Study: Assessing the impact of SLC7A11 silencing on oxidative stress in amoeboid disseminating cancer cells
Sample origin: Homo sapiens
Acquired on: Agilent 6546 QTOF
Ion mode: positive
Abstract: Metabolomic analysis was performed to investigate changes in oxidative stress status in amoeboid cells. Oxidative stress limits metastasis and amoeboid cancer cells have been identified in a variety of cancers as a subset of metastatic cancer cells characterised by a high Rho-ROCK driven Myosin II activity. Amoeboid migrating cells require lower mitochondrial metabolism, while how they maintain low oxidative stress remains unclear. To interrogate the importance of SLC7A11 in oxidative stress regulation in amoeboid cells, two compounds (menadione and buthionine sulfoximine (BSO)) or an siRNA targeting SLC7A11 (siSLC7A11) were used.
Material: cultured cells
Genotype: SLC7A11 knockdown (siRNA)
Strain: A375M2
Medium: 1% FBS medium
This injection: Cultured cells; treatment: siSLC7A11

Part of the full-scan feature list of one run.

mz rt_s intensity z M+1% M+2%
800.081 575 4.0e3 - - -
297.086 576 6.7e3 - - -
136.061 576 5.2e3 - - -
300.071 576 4.4e3 - - -
133.031 576 4.4e3 - - -
246.169 577 1.3e4 - - -
948.061 577 8.8e3 - - -
255.095 577 7.3e3 - - -
128.070 577 4.4e3 - - -
378.213 577 3.9e3 - - -
822.071 577 3.8e3 - - -
340.258 578 1.8e4 1 28 -
602.146 578 1.7e4 1 30 -
249.156 578 1.5e4 1 17 -
794.072 578 1.2e4 1 29 18
209.091 578 8.6e3 - - -
421.165 578 7.3e3 - - -
800.091 578 6.3e3 - - -
624.128 578 6.1e3 - - -
970.033 578 6.1e3 1 47 36
986.001 578 5.9e3 1 29 -
756.132 578 5.6e3 1 50 37
810.039 578 5.4e3 - - -
275.566 578 4.8e3 - - -
169.096 578 4.7e3 - - -
113.005 578 4.1e3 - - -
795.070 578 4.1e3 1 52 61
1007.982 578 3.9e3 - - -
158.026 579 1.4e4 - - -
455.157 579 1.2e4 1 22 -
778.107 579 1.2e4 1 25 17
291.093 579 1.2e4 - - -
287.068 579 1.1e4 - - -
405.523 579 9.5e3 2 36 -
317.236 579 8.8e3 2 46 -
948.053 579 8.5e3 1 27 -
212.036 579 6.4e3 - - -
633.463 579 6.0e3 1 43 -
603.141 579 5.7e3 - - -
932.084 579 5.6e3 1 33 -
954.069 579 5.4e3 - - -
618.111 579 4.8e3 - - -
779.106 579 4.8e3 1 43 -
307.098 579 4.7e3 - - -
992.024 579 4.7e3 - - -
416.110 579 4.4e3 - - -
252.143 579 4.2e3 - - -
358.105 579 3.9e3 - - -
370.104 580 1.3e4 1 21 -
267.078 580 1.3e4 2 23 -
277.078 580 8.9e3 - - -
597.133 580 6.5e3 1 40 55
290.580 580 5.8e3 - - -
816.054 580 5.2e3 - - -
992.014 580 5.1e3 - - -
433.136 580 4.4e3 - - -
257.097 580 4.3e3 - - -
346.238 580 4.0e3 - - -
394.853 580 4.0e3 - - -
261.089 581 7.4e3 - - -
317.542 581 4.6e3 - - -
569.220 583 9.5e3 - - -
283.071 583 6.9e3 - - -
117.930 585 1.5e4 - - -
476.303 586 1.3e4 1 23 -
126.936 586 1.2e4 - - -
251.100 586 6.4e3 - - -
289.160 586 5.4e3 - - -
429.141 586 5.2e3 - - -
497.234 586 5.2e3 - - -
230.889 586 5.0e3 - - -
215.920 586 4.9e3 - - -
459.277 586 3.9e3 - - -
213.072 587 9.4e3 - - -
420.855 587 5.0e3 - - -
218.938 588 1.1e4 - - -
127.072 588 7.4e3 - - -
302.890 588 6.9e3 - - -
156.080 588 4.2e3 - - -
239.966 589 1.2e4 - - -
224.885 589 5.9e3 - - -
326.867 589 4.3e3 - - -
121.050 590 5.9e3 - - -
197.923 590 5.7e3 - - -
264.130 590 4.8e3 - - -
465.191 590 4.7e3 - - -
619.411 591 8.0e3 - - -
218.909 591 7.7e3 - - -
212.088 591 5.4e3 - - -
201.101 591 5.0e3 - - -
824.708 591 4.3e3 - - -
233.890 592 5.2e3 - - -
585.302 592 4.2e3 - - -
786.765 592 4.1e3 - - -
171.098 593 1.9e4 - - -
610.804 593 9.1e3 - - -
613.246 593 8.7e3 1 45 -
146.972 593 5.2e3 - - -
802.735 593 4.8e3 - - -
642.735 593 4.2e3 - - -
495.238 594 1.7e4 1 28 -
269.111 594 5.0e3 - - -
144.174 595 1.1e4 - - -
236.909 595 5.9e3 - - -
239.124 595 5.6e3 - - -
200.937 595 4.8e3 - - -
300.215 595 4.2e3 - - -
169.096 595 4.0e3 - - -
140.949 596 1.1e4 - - -
520.329 596 1.1e4 - - -
376.891 596 8.4e3 - - -
396.885 596 6.2e3 - - -
632.790 596 5.7e3 - - -
182.927 596 4.0e3 - - -
334.220 597 1.9e4 - - -
541.257 597 6.4e3 - - -
216.896 597 4.2e3 - - -
118.927 599 8.1e3 - - -
561.188 599 6.9e3 - - -
254.135 599 6.3e3 - - -
178.896 599 4.0e3 - - -
288.179 600 6.4e3 - - -
320.851 600 5.1e3 - - -
202.179 600 4.0e3 - - -
118.946 601 8.7e3 - - -
199.940 602 4.9e3 - - -
253.138 602 4.4e3 - - -
370.159 602 4.1e3 - - -
657.271 603 5.8e3 - - -
732.491 603 4.9e3 - - -
509.217 603 4.7e3 - - -
297.086 604 1.8e4 - - -
295.125 604 1.3e4 - - -
197.923 604 4.8e3 - - -
539.265 605 1.4e4 - - -
564.356 605 8.4e3 - - -
396.883 605 5.1e3 - - -
186.057 605 4.1e3 - - -
267.118 606 4.4e3 - - -
453.340 607 6.3e3 - - -
491.296 607 4.7e3 - - -
764.783 607 4.6e3 - - -
175.034 607 3.8e3 - - -
279.130 608 1.3e4 - - -
101.070 608 1.1e4 - - -
229.153 608 1.1e4 - - -
301.111 608 8.9e3 - - -
115.086 608 8.3e3 - - -
176.979 608 5.9e3 - - -
112.111 608 4.3e3 - - -
113.070 608 4.2e3 - - -
295.095 608 4.0e3 - - -
212.156 609 1.5e4 - - -
471.058 609 9.9e3 - - -
290.194 609 8.8e3 - - -
109.942 609 8.5e3 - - -
290.137 609 6.0e3 - - -
334.114 609 6.0e3 - - -
653.332 609 4.4e3 - - -
190.179 610 1.1e4 - - -
551.263 610 4.2e3 - - -
200.928 611 7.1e3 - - -
225.901 611 4.1e3 - - -
393.209 611 3.9e3 - - -
406.278 612 6.5e3 - - -
781.512 612 4.2e3 - - -
1071.579 613 9.0e3 - - -
1071.453 613 9.0e3 - - -
779.330 613 8.3e3 - - -
952.401 613 8.0e3 3 117 -
714.558 613 7.4e3 3 130 -
779.807 613 6.9e3 - - -
374.914 613 6.8e3 - - -
779.969 613 6.7e3 - - -
1071.334 613 6.6e3 2 81 -
859.664 613 6.6e3 - - -
859.761 613 6.2e3 - - -
1071.693 613 5.5e3 - - -
781.789 613 5.5e3 - - -
1071.203 613 5.4e3 2 127 -
781.418 613 5.4e3 - - -
957.398 613 5.3e3 - - -
779.977 613 5.2e3 - - -
786.770 613 5.2e3 - - -
859.565 613 4.9e3 - - -
952.183 613 4.2e3 3 239 -
212.878 613 3.9e3 - - -
318.163 614 1.9e4 2 23 -
779.516 614 1.7e4 - - -
779.607 614 1.7e4 - - -
857.367 614 1.6e4 - - -
779.790 614 1.5e4 - - -
779.425 614 1.4e4 - - -
779.698 614 1.4e4 - - -
583.290 614 1.2e4 - - -
714.639 614 1.2e4 - - -
714.885 614 1.1e4 - - -
714.725 614 9.6e3 3 73 -
857.765 614 7.6e3 - - -
857.164 614 7.5e3 2 135 -
857.776 614 5.9e3 - - -
1071.320 614 5.4e3 2 99 -
714.476 614 5.2e3 3 133 -
1071.957 614 5.2e3 - - -
955.068 614 4.7e3 - - -
779.244 614 4.4e3 - - -
780.062 614 4.2e3 - - -
859.773 614 4.1e3 - - -
859.653 614 4.1e3 - - -
1224.525 614 4.0e3 - - -
780.154 614 3.9e3 - - -
857.267 615 1.5e4 - - -
857.466 615 1.4e4 - - -
857.565 615 1.2e4 - - -
779.880 615 1.0e4 - - -
779.338 615 8.3e3 - - -
264.046 615 6.7e3 - - -
608.380 615 6.7e3 - - -
857.869 615 6.5e3 - - -
714.973 615 5.0e3 - - -
954.959 615 4.8e3 - - -
781.596 615 4.7e3 - - -
952.297 615 4.7e3 3 188 -
1224.658 615 4.6e3 - - -
952.286 615 3.8e3 3 228 -
859.864 615 3.8e3 - - -
830.673 616 8.1e3 - - -
372.151 616 6.6e3 - - -
418.881 616 6.0e3 - - -
905.917 616 5.6e3 - - -
996.611 616 5.6e3 - - -
781.606 616 5.3e3 - - -
857.969 616 4.2e3 - - -
955.180 616 3.9e3 - - -
770.800 616 3.9e3 - - -
830.507 617 8.6e3 - - -
766.696 617 6.8e3 - - -
279.130 617 6.5e3 - - -
229.153 617 6.4e3 - - -
766.546 617 5.3e3 - - -
113.070 617 5.1e3 - - -
127.086 617 4.8e3 - - -
953.190 617 4.4e3 - - -
766.928 617 4.3e3 - - -
859.466 617 4.0e3 - - -
301.112 618 5.9e3 - - -
766.776 618 5.7e3 - - -
471.058 618 5.2e3 - - -
830.595 618 4.4e3 - - -
105.953 618 4.1e3 - - -
905.822 618 4.0e3 - - -
493.036 618 3.9e3 - - -
1071.594 618 3.8e3 - - -
996.502 618 3.8e3 - - -
791.066 619 5.7e3 - - -
766.852 619 5.3e3 - - -
906.088 619 5.1e3 - - -
642.736 619 5.0e3 - - -
906.001 619 4.8e3 - - -
767.005 619 4.5e3 - - -
790.972 619 4.4e3 - - -
830.585 619 4.3e3 - - -
996.405 619 4.2e3 - - -
714.810 620 7.9e3 - - -
278.905 620 6.0e3 - - -
352.933 620 5.1e3 - - -
648.746 620 5.1e3 - - -
766.621 620 5.0e3 - - -
200.899 620 4.6e3 - - -
456.825 621 1.1e4 - - -
604.789 621 8.5e3 - - -
223.092 621 8.0e3 - - -
626.768 621 7.7e3 - - -
226.055 621 6.6e3 - - -
236.909 621 5.7e3 - - -
670.733 621 5.0e3 - - -
790.889 621 4.8e3 - - -
371.990 621 4.6e3 - - -
676.748 621 4.2e3 - - -
830.739 621 3.9e3 - - -
374.903 622 1.4e4 - - -
130.085 622 1.1e4 - - -
652.407 622 8.9e3 - - -
713.419 622 6.9e3 1 59 -
267.118 622 4.2e3 - - -
214.926 623 1.7e4 - - -
158.080 623 1.2e4 - - -
588.822 623 1.1e4 - - -
269.111 623 8.9e3 - - -
242.032 623 8.1e3 - - -
627.315 623 7.0e3 - - -
478.806 623 4.1e3 - - -
824.712 623 4.1e3 - - -
220.921 623 3.8e3 - - -
196.916 624 1.2e4 - - -
453.341 624 1.0e4 - - -
632.785 624 8.7e3 - - -
176.979 624 6.6e3 - - -
491.296 624 6.4e3 - - -
472.790 624 3.9e3 - - -
786.773 625 4.4e3 - - -
857.473 625 4.3e3 - - -
266.926 625 4.0e3 - - -
318.140 626 9.9e3 - - -
181.930 626 5.2e3 - - -
362.239 626 5.0e3 - - -
318.226 626 5.0e3 - - -
943.232 626 4.5e3 - - -
862.657 626 4.5e3 - - -
676.756 626 4.3e3 - - -
840.678 626 4.2e3 - - -
414.127 627 6.2e3 - - -
295.113 627 6.0e3 - - -
797.279 627 5.7e3 - - -
854.083 627 5.2e3 - - -
1131.564 627 4.0e3 - - -
910.164 627 4.0e3 - - -
253.140 627 3.9e3 - - -
854.157 628 7.5e3 - - -
854.233 628 5.2e3 - - -
919.627 628 4.9e3 - - -
797.412 628 4.7e3 - - -
1257.297 628 4.6e3 - - -
824.720 628 4.2e3 - - -
830.727 628 4.2e3 - - -
808.738 628 3.9e3 - - -
854.223 629 5.9e3 - - -
854.152 629 5.7e3 - - -
854.012 629 4.9e3 - - -
802.737 629 3.9e3 - - -
1065.597 630 5.1e3 - - -
671.341 630 4.7e3 - - -
1065.732 630 4.3e3 - - -
853.940 630 4.2e3 - - -
420.854 630 4.1e3 - - -
978.702 630 4.1e3 - - -
846.695 630 4.0e3 - - -
996.594 630 3.9e3 - - -
216.920 630 3.8e3 - - -
1141.705 630 3.8e3 - - -
1065.537 631 5.8e3 - - -
999.000 631 5.0e3 - - -
1065.522 631 5.0e3 - - -
919.781 631 4.7e3 - - -
919.702 631 4.4e3 - - -
919.928 632 5.2e3 - - -
797.347 632 4.4e3 - - -
840.688 632 4.2e3 - - -
1073.999 633 5.2e3 - - -
116.088 633 4.7e3 - - -
1150.711 633 4.0e3 - - -
1065.460 633 3.9e3 3 102 -
1074.069 633 3.8e3 - - -
396.889 634 6.7e3 - - -
868.681 634 4.5e3 - - -
1085.600 634 4.1e3 - - -
854.301 635 4.3e3 - - -
745.415 636 1.8e4 1 40 -
854.092 636 5.1e3 - - -
1073.805 636 5.0e3 - - -
1006.940 636 3.9e3 - - -
1006.694 637 5.0e3 - - -
1073.935 637 4.2e3 - - -
376.900 638 4.4e3 - - -
780.750 638 4.0e3 - - -
1150.642 638 3.9e3 - - -
136.930 639 8.6e3 - - -
802.729 639 5.0e3 - - -
808.749 640 4.5e3 - - -
406.215 642 1.8e4 2 40 -
789.441 642 8.7e3 - - -
1074.009 642 5.0e3 - - -
127.072 642 4.1e3 - - -
327.118 643 9.4e3 - - -
586.030 644 5.5e3 - - -
282.903 644 5.3e3 - - -
572.858 644 4.6e3 - - -
919.707 645 4.1e3 - - -
291.093 646 8.4e3 - - -
374.915 646 7.3e3 - - -
355.061 647 1.1e4 - - -
265.103 647 1.0e4 - - -
301.111 647 6.3e3 - - -
127.086 647 4.3e3 - - -
471.058 647 4.3e3 - - -
230.047 648 1.9e4 - - -
428.228 648 1.4e4 2 53 -
382.102 648 1.2e4 - - -
410.067 648 4.4e3 - - -
633.333 648 4.2e3 - - -
348.236 650 1.0e4 - - -
594.838 650 4.6e3 - - -
648.755 651 4.6e3 - - -
450.241 653 1.5e4 2 44 -
416.084 653 7.1e3 - - -
255.943 653 5.1e3 - - -
236.909 655 5.5e3 - - -
201.101 655 4.9e3 - - -
103.955 656 7.9e3 - - -
396.886 656 6.2e3 - - -
